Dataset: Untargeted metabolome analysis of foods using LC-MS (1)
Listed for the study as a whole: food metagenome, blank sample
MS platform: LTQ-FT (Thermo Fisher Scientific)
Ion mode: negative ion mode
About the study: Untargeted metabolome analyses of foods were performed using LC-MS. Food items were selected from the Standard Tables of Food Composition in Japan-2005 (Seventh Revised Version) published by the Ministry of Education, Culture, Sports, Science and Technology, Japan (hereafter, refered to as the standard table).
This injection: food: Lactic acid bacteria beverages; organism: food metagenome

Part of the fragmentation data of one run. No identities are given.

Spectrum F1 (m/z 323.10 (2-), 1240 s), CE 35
305.12:24 295.21:6 279.23:8 277.16:100 262.91:13 251.09:5 233.02:31 202.84:9 179.01:16 161.05:15

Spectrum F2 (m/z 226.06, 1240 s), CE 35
208.12:11 196.11:8 184.11:5 179.95:100 179.27:22 166.00:5 164.93:9

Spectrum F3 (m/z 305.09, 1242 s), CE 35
288.15:100 287.12:24 277.87:17 267.94:13 264.14:51 263.13:17 236.15:34 168.06:14 101.90:14 100.96:25

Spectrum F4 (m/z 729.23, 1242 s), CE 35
710.33:18 682.91:100 386.51:16 324.92:30

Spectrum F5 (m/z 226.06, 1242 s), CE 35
207.98:15 182.01:8 180.04:100 178.87:8 143.91:5

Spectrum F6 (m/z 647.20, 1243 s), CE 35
630.10:34 629.40:74 576.19:100 566.09:63 556.40:25 528.21:44 511.73:30 485.31:31 467.96:49 305.19:65

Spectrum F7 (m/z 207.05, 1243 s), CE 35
189.01:6 179.08:4 163.01:6 161.01:100 128.92:4

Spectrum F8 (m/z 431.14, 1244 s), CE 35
341.12:100 160.99:5

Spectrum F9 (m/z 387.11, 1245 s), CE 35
341.14:100

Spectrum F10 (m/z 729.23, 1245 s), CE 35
711.57:79 707.32:16 691.25:35 682.84:29 643.30:16 547.14:100 536.47:19 447.17:34 385.10:28

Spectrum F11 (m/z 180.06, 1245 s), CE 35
161.91:87 150.07:46 144.02:100 135.94:50 120.05:26 118.96:31 101.95:41 100.99:34 89.98:46 88.88:38

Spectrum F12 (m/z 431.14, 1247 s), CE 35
341.17:100 160.96:4
